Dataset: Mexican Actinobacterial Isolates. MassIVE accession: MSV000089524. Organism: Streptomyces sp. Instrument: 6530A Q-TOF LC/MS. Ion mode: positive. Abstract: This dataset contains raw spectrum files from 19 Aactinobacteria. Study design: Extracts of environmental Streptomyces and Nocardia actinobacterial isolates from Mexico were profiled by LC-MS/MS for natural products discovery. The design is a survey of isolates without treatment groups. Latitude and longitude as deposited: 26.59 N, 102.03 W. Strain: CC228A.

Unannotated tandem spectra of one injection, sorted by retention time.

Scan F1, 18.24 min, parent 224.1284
mz[121.063]=1000
mz[160.044]=325
mz[60.041]=152
mz[69.069]=123
mz[173.070]=102
mz[206.106]=90
mz[183.052]=80
mz[187.833]=39

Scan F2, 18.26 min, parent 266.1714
mz[147.084]=1000
mz[266.173]=427
mz[145.057]=206
mz[220.168]=191
mz[180.165]=113
mz[147.170]=50

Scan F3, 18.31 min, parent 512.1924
mz[219.024]=1000
mz[205.109]=791
mz[121.064]=472
mz[191.029]=462
mz[168.140]=430
mz[165.027]=416
mz[339.090]=386
mz[172.150]=337
mz[206.115]=310
mz[251.053]=310
mz[188.107]=307
mz[159.076]=289
mz[316.078]=208
mz[266.165]=133
mz[205.999]=120
mz[329.237]=120
mz[206.788]=105
mz[109.099]=81

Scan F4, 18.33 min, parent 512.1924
mz[121.063]=1000
mz[219.030]=491
mz[188.106]=319
mz[224.123]=204
mz[71.083]=133
mz[191.031]=122
mz[206.125]=113
mz[248.054]=106
mz[347.213]=104
mz[161.094]=101
mz[163.033]=97
mz[294.165]=94
mz[119.082]=78
mz[144.053]=73
mz[130.086]=66
mz[84.047]=56
mz[182.050]=54
mz[98.066]=31

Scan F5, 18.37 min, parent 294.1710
mz[121.061]=1000
mz[57.072]=609
mz[175.113]=529
mz[171.074]=329
mz[224.121]=237
mz[107.080]=208
mz[133.101]=171
mz[294.169]=160
mz[206.116]=151
mz[93.067]=76

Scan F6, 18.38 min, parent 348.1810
mz[121.067]=1000
mz[348.181]=335
mz[84.043]=262
mz[257.184]=178
mz[185.095]=80

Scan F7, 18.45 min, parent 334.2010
mz[55.055]=1000
mz[121.060]=966
mz[135.041]=343
mz[160.079]=342
mz[206.110]=243
mz[98.062]=234
mz[177.093]=220
mz[281.045]=127
mz[224.125]=93
mz[330.987]=42
mz[224.891]=36

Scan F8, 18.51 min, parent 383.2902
mz[196.168]=1000
mz[154.121]=868
mz[109.097]=318
mz[348.241]=209
mz[197.150]=174
mz[69.069]=159
mz[214.171]=156
mz[125.093]=130
mz[121.061]=128
mz[213.190]=102
mz[95.079]=95
mz[81.070]=59
mz[152.107]=46
mz[229.152]=42
mz[97.061]=29
mz[135.079]=28

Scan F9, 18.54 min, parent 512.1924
mz[205.106]=1000
mz[219.030]=971
mz[121.063]=359
mz[191.034]=319
mz[72.044]=278
mz[248.058]=256
mz[137.020]=214
mz[220.032]=211
mz[294.160]=192
mz[160.089]=171
mz[194.158]=155
mz[168.142]=141
mz[70.068]=114
mz[206.113]=103
mz[279.054]=102
mz[224.129]=99
mz[147.078]=96
mz[143.065]=80

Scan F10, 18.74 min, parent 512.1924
mz[219.026]=1000
mz[161.096]=416
mz[294.171]=393
mz[190.084]=309
mz[206.122]=288
mz[512.199]=237
mz[191.030]=201
mz[72.041]=187
mz[195.107]=166
mz[126.053]=134
mz[399.212]=118
mz[456.073]=113
mz[120.885]=110
mz[248.052]=102
mz[160.068]=102
mz[356.141]=81
mz[222.991]=80
mz[186.152]=65

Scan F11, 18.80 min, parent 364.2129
mz[121.063]=1000
mz[206.114]=140
mz[145.064]=90
mz[156.999]=87
mz[188.108]=83
mz[59.051]=73
mz[130.083]=54
mz[231.186]=47

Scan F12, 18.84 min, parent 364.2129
mz[121.062]=1000
mz[85.062]=236
mz[294.169]=111
mz[146.046]=104
mz[150.087]=102
mz[153.081]=43

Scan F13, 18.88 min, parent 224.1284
mz[121.069]=1000
mz[224.125]=689
mz[84.008]=219
mz[137.097]=178
mz[137.960]=130
mz[164.034]=71
mz[60.047]=34

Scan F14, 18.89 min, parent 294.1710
mz[121.067]=1000
mz[189.086]=377
mz[159.083]=267
mz[206.098]=257
mz[121.897]=206
mz[258.174]=52

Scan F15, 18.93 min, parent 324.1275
mz[153.036]=1000
mz[83.085]=573
mz[154.121]=543
mz[121.065]=340
mz[70.074]=316
mz[98.057]=303
mz[185.079]=301
mz[138.012]=271
mz[107.085]=198
mz[279.119]=62

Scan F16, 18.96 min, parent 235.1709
mz[161.088]=1000
mz[63.064]=512
mz[115.052]=412
mz[160.908]=167

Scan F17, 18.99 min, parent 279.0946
mz[279.097]=1000
mz[201.041]=711
mz[149.018]=586
mz[238.090]=197
mz[69.070]=74
mz[201.237]=31

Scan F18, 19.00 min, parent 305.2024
mz[305.200]=1000
mz[105.065]=229
mz[92.882]=103
mz[201.133]=67
mz[193.115]=58
mz[302.348]=24
mz[113.053]=20

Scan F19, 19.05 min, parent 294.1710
mz[206.115]=1000
mz[161.131]=466
mz[93.066]=252
mz[121.066]=201
mz[177.098]=148
mz[224.121]=48

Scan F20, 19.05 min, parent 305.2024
mz[105.068]=1000
mz[214.061]=343

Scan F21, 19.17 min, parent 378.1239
mz[246.081]=1000
mz[85.031]=231
mz[229.052]=112
mz[274.190]=81
mz[244.817]=59
mz[198.069]=39
mz[121.057]=23
mz[246.256]=22

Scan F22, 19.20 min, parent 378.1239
mz[246.079]=1000
mz[199.086]=138
mz[121.060]=88
mz[85.024]=51
mz[95.076]=37
mz[248.172]=36
mz[247.194]=31
mz[246.878]=24
mz[247.003]=23
mz[199.138]=20

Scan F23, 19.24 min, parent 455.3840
mz[83.084]=1000
mz[175.149]=523
mz[95.085]=521
mz[139.106]=406
mz[193.155]=377
mz[109.096]=374
mz[228.197]=303
mz[135.113]=275
mz[97.104]=266
mz[69.032]=229
mz[67.052]=213
mz[81.070]=137
mz[134.036]=132
mz[83.055]=116
mz[226.840]=94
mz[113.090]=91
mz[211.166]=76
mz[89.975]=70

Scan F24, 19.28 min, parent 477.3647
mz[250.178]=1000
mz[185.156]=268
mz[287.187]=192
mz[207.116]=171
mz[190.122]=93
mz[250.833]=33

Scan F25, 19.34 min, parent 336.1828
mz[121.064]=1000
mz[217.952]=523
mz[206.116]=348
mz[174.069]=317
mz[147.063]=230
mz[252.125]=184
mz[159.962]=166
mz[159.983]=105
mz[171.079]=65
mz[98.060]=46

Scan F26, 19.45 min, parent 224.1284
mz[121.060]=1000
mz[224.127]=629
mz[90.054]=325
mz[188.097]=287
mz[134.886]=216
mz[208.154]=207
mz[110.983]=159
mz[151.055]=100

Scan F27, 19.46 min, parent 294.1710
mz[294.171]=1000
mz[121.064]=376
mz[188.102]=360
mz[161.093]=248
mz[93.073]=243
mz[159.084]=167
mz[122.067]=150
mz[107.082]=98

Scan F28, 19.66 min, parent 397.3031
mz[182.153]=1000
mz[168.134]=566
mz[333.057]=407
mz[173.094]=380
mz[93.032]=187
mz[147.108]=185
mz[105.065]=158
mz[86.065]=120
mz[196.130]=114
mz[338.089]=102
mz[361.281]=57

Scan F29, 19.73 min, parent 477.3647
mz[250.183]=1000
mz[120.087]=281
mz[202.049]=161
mz[220.976]=152
mz[109.043]=42

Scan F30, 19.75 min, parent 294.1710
mz[121.062]=1000
mz[206.114]=470
mz[98.053]=430
mz[230.103]=167
mz[71.085]=138
mz[218.898]=32
